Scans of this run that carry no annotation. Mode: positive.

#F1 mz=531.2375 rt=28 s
(127.0470 11); (129.0638 23); (141.0283 6); (155.0478 24); (159.0430 16); (187.0416 19); (187.0790 100); (188.0818 12); (189.0584 7); (226.0951 8); (244.1076 39); (270.0877 6); (327.1160 6); (331.1472 5); (345.1623 12); (444.2362 5); (462.1891 6); (531.2377 5)

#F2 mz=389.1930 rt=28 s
(84.0322 4); (86.0122 49); (86.0492 13); (106.0077 7); (114.0144 5); (129.0624 9); (143.0455 41); (145.0251 9); (148.9884 4); (159.0445 4); (163.0379 9); (171.0452 46); (189.0575 6); (199.1167 6); (258.0874 11); (276.0999 100); (277.1022 12); (389.1903 8)

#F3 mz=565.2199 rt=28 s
(127.0476 26); (155.0481 21); (189.0584 16); (201.0950 7); (244.1073 12); (268.1085 7); (286.1212 7); (308.1058 13); (325.1370 6); (379.1486 25); (380.1500 7); (414.1902 9); (436.1717 10); (494.1806 22); (495.1787 6); (529.1859 6); (563.2389 6); (565.2205 100)

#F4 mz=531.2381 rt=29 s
(127.0481 15); (129.0639 42); (141.0301 7); (155.0477 27); (159.0437 17); (187.0425 17); (187.0789 100); (188.0821 11); (189.0575 11); (226.0935 12); (244.1073 43); (270.0886 8); (302.1553 6); (327.1150 9); (331.1464 7); (345.1633 10); (444.2366 11); (462.1886 7)

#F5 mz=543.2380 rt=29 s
(86.0123 12); (127.0472 27); (143.0454 11); (155.0481 34); (159.0435 9); (171.0456 24); (187.0434 10); (187.0788 100); (188.0792 11); (189.0593 8); (227.0784 16); (244.1083 34); (268.1081 11); (357.1643 86); (358.1669 13); (373.1609 10); (430.1853 8); (543.2372 22)

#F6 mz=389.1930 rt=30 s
(70.0142 10); (86.0124 48); (86.0493 18); (127.0479 9); (129.0637 8); (143.0456 38); (145.0242 9); (148.0261 7); (148.9877 14); (155.0486 5); (163.0390 15); (171.0453 41); (199.1197 7); (215.1142 7); (227.1152 9); (258.0901 13); (276.1003 100); (277.1035 15)

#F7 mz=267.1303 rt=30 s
(84.0323 21); (86.0486 8); (102.0106 4); (110.0290 6); (120.9767 3); (127.0469 6); (129.0642 100); (139.0510 5); (157.0283 10); (162.9905 3); (181.0031 4); (184.0781 11); (197.1422 3); (198.0982 3); (209.0659 17); (226.0943 18); (227.0782 4); (244.1060 10)

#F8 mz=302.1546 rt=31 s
(67.9965 2); (70.0131 1); (84.0319 1); (86.0125 46); (86.0490 12); (114.0135 2); (127.0496 1); (129.0645 1); (156.0700 1); (171.0455 1); (189.0584 100); (190.0618 7); (191.0637 2); (201.0964 2)

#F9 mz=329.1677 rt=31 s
(70.0131 25); (72.0283 4); (104.9904 11); (120.0401 9); (127.0475 100); (128.0509 4); (132.0441 11); (149.0244 38); (155.0477 80); (156.0493 5); (169.1016 19); (175.0798 4); (197.1022 7); (225.0994 4); (246.0873 4); (264.1028 11); (272.1417 6); (292.1014 5)

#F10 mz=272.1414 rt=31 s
(70.0132 95); (83.9956 10); (84.0320 9); (98.0155 5); (99.0467 9); (112.9925 10); (116.0308 5); (126.0169 6); (127.0484 100); (128.0500 6); (138.0159 9); (140.0342 5); (155.0491 30); (156.0521 5); (169.1024 10); (173.0612 6); (215.1139 78); (216.1131 6)

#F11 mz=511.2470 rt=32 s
(70.0134 11); (86.0121 7); (127.0475 100); (155.0475 83); (156.0483 12); (171.0452 10); (187.0782 62); (188.0818 8); (189.0577 9); (244.1084 12); (250.0986 11); (268.1094 26); (325.1366 17); (357.1645 43); (454.2215 24); (455.2260 6); (493.2384 6); (511.2490 30)

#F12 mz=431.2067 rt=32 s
(70.0130 7); (86.0119 30); (86.0488 12); (102.0104 6); (130.0115 10); (143.0461 27); (147.0412 6); (148.0250 11); (159.0432 7); (171.0455 33); (187.0419 7); (199.1156 7); (205.0554 23); (235.0691 6); (318.1147 100); (319.1188 14); (332.1340 9); (431.2069 10)

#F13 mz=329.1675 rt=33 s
(70.0132 33); (104.9906 14); (120.0414 8); (127.0477 100); (128.0503 6); (129.0634 3); (132.0413 8); (149.0248 41); (155.0482 71); (156.0496 6); (166.0552 3); (169.1021 13); (175.0770 3); (181.0666 4); (197.1014 4); (264.1042 10); (272.1399 5); (292.0998 6)

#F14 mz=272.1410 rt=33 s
(70.0132 100); (83.9967 6); (86.0494 4); (116.0310 9); (126.0165 6); (127.0481 88); (128.0342 5); (128.0491 7); (129.0615 4); (138.0175 16); (140.0421 4); (144.0299 5); (154.0399 4); (155.0477 23); (156.0440 4); (169.1025 6); (199.0761 4); (215.1142 51)

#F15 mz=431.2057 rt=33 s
(86.0126 27); (86.0486 9); (102.0100 6); (130.0114 6); (143.0461 30); (148.0253 8); (155.0472 4); (159.0437 9); (171.0455 34); (187.0424 9); (189.0574 4); (199.1182 5); (205.0556 19); (300.1034 5); (318.1149 100); (319.1172 14); (332.1324 5); (431.2049 9)

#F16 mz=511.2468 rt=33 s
(70.0132 16); (86.0120 8); (127.0478 100); (155.0477 91); (156.0498 13); (171.0453 10); (187.0795 51); (188.0802 9); (189.0587 12); (244.1083 17); (250.0969 11); (268.1091 20); (325.1353 20); (357.1651 42); (358.1646 12); (454.2249 22); (455.2265 10); (511.2489 33)

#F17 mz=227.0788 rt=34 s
(70.0131 38); (83.9963 45); (100.9637 12); (102.9595 5); (116.0307 18); (118.9788 23); (120.9773 6); (125.0317 51); (136.9908 12); (137.9998 4); (138.9913 5); (140.9792 4); (141.9969 4); (153.0669 9); (160.0124 11); (181.0674 100); (182.0681 9); (209.0653 11)

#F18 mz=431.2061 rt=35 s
(86.0124 41); (86.0489 9); (102.0109 4); (114.0129 5); (130.0110 8); (143.0457 29); (148.0261 8); (159.0430 9); (171.0452 32); (172.0482 5); (187.0411 9); (189.0568 4); (199.1156 4); (205.0556 23); (227.1137 4); (318.1142 100); (319.1174 17); (431.2073 8)

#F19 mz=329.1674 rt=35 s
(70.0130 32); (83.9958 5); (104.9903 28); (110.0282 9); (120.0407 8); (127.0477 100); (128.0502 11); (132.0428 9); (149.0242 67); (155.0477 77); (156.0516 7); (169.1025 18); (197.0989 7); (215.1155 5); (225.1018 6); (264.1055 11); (292.0991 11); (310.1114 7)

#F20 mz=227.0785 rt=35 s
(70.0129 21); (83.9961 46); (100.9646 6); (101.9656 3); (116.0298 11); (118.9792 13); (120.9762 5); (125.0319 43); (126.0365 4); (136.0380 4); (136.9927 10); (138.9897 5); (142.0003 4); (153.0694 9); (160.0130 8); (181.0679 100); (182.0693 10); (209.0658 21)

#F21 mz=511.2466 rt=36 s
(70.0135 10); (127.0479 99); (128.0503 11); (143.0461 8); (155.0482 100); (171.0443 14); (187.0417 7); (187.0792 59); (189.0571 9); (228.0737 9); (244.1087 21); (268.1100 17); (272.1430 12); (325.1380 20); (357.1645 36); (358.1660 8); (454.2260 26); (511.2453 41)

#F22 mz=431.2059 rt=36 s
(86.0124 39); (86.0485 10); (102.0108 5); (114.0132 4); (130.0117 5); (142.0129 4); (143.0460 27); (148.0257 8); (159.0430 5); (171.0450 40); (187.0426 8); (199.1166 5); (205.0556 23); (227.1138 5); (300.1009 4); (318.1145 100); (319.1174 15); (431.2063 10)

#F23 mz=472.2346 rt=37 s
(70.0132 28); (115.0457 44); (118.0449 21); (171.0441 17); (187.0784 16); (198.0960 52); (226.0950 100); (227.0970 19); (229.0961 18); (230.0919 18); (241.0595 18); (243.0862 16); (258.0875 21); (288.1379 30); (355.1478 28); (357.1654 30); (358.1623 24); (472.2372 17)

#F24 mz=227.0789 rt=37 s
(70.0135 33); (83.9963 27); (100.9637 7); (102.0133 4); (116.0292 7); (118.9779 13); (125.0318 46); (126.0386 4); (136.9932 20); (141.9970 3); (143.9959 3); (153.0682 8); (160.0112 5); (164.0398 5); (181.0675 100); (182.0703 11); (183.0753 3); (209.0650 6)

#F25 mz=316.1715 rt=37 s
(70.0134 31); (74.0090 6); (83.9964 10); (86.0491 14); (104.9896 11); (110.0271 5); (127.0466 9); (129.0642 9); (141.0659 5); (143.0816 15); (149.0247 38); (153.0703 6); (156.0692 13); (171.0811 20); (183.0861 5); (201.0956 20); (215.1144 100); (216.1170 11)

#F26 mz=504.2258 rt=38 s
(86.0130 20); (86.0488 35); (113.0301 11); (127.0482 15); (130.0120 32); (143.0454 20); (147.0413 84); (148.0268 10); (171.0460 42); (181.0296 22); (189.0560 12); (199.0430 14); (205.0527 20); (217.0563 97); (245.0558 58); (260.1396 26); (318.1152 100); (501.1668 13)

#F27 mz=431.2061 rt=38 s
(86.0124 30); (86.0484 6); (114.0145 3); (130.0121 5); (143.0457 24); (148.0254 8); (171.0451 33); (172.0474 3); (187.0430 4); (189.0574 3); (199.1169 5); (205.0558 20); (227.1157 4); (300.1021 5); (318.1149 100); (319.1180 14); (320.1201 3); (431.2063 9)

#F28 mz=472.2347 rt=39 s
(70.0133 22); (101.0264 18); (115.0451 44); (118.0455 18); (198.0957 38); (213.0608 15); (226.0946 100); (227.0947 16); (229.0965 23); (230.0916 18); (240.0759 17); (241.0589 22); (258.0888 27); (288.1379 21); (355.1487 26); (357.1640 37); (358.1625 20); (472.2328 25)

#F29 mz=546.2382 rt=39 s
(70.0136 12); (142.0500 4); (148.0251 6); (157.0629 24); (167.0512 3); (171.0451 6); (185.0630 32); (187.0790 33); (189.0603 5); (217.0543 4); (235.0700 47); (242.0900 8); (245.0570 5); (314.1202 5); (332.1316 100); (333.1350 16); (359.1807 3); (432.1614 4)

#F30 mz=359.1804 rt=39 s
(70.0133 6); (83.9970 2); (84.0329 3); (86.0121 30); (86.0491 18); (104.9913 6); (127.0476 4); (129.0644 4); (130.0123 5); (132.0646 2); (143.0822 28); (147.0400 10); (163.0418 7); (173.0239 2); (185.0243 2); (189.0585 100); (190.0619 6); (244.1070 15)

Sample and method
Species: Pseudomonas fluorescens
Mass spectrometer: impact HD
Study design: Four DSMZ bacterial strains were cultured in four DSMZ media at two temperatures and extracted with methanol or water by C18 SPE. The exometabolome was profiled by LC-MS/MS to validate the predicted ngercheumicin nonribosomal peptide cluster of Photobacterium galatheae.
Sample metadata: setting: growth temperature 28 C; medium: DSMZ medium 514; strain: DSM 106121; extract: water
Data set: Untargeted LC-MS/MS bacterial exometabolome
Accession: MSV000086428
